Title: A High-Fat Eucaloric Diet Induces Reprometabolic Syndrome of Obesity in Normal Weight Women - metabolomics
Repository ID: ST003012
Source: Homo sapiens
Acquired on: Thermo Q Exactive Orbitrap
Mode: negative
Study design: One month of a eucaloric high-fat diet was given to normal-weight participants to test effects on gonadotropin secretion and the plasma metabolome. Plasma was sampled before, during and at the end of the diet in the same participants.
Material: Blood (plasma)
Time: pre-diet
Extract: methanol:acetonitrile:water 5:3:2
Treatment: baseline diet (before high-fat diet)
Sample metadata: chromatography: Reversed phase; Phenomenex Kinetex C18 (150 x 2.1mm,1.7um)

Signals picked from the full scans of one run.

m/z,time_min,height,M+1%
218.068,2.73,5.1e4,-
112.998,2.73,5.0e4,-
892.602,2.73,4.6e4,-
144.922,2.73,1.4e5,-
511.359,2.73,5.9e4,-
404.329,2.73,5.2e4,-
134.046,2.74,5.9e4,-
106.044,2.74,7.7e4,-
84.020,2.74,6.3e4,-
451.326,2.74,5.3e4,-
368.266,2.74,5.3e4,-
172.051,2.74,5.1e4,-
231.089,2.74,4.7e4,-
687.579,2.75,2.8e5,-
392.283,2.75,1.6e5,-
451.292,2.75,1.0e5,-
868.601,2.75,8.3e4,-
474.389,2.75,8.2e4,-
415.307,2.75,7.3e4,-
347.263,2.75,7.0e4,-
194.905,2.75,6.9e4,-
93.824,2.75,6.5e4,-
832.678,2.75,5.2e4,-
117.054,2.75,5.0e4,-
96.066,2.75,4.4e4,-
886.554,2.75,4.3e4,-
871.691,2.75,4.3e4,-
201.906,2.75,9.7e4,-
250.085,2.75,4.0e4,-
448.352,2.77,5.8e4,-
688.582,2.77,1.4e5,-
843.591,2.77,8.2e4,-
393.287,2.77,5.1e4,-
87.019,2.78,6.1e4,-
136.014,2.78,4.7e4,-
392.310,2.78,2.8e5,-
853.580,2.78,1.4e5,35
161.913,2.78,8.8e4,-
745.559,2.78,7.2e4,-
117.054,2.78,4.5e4,-
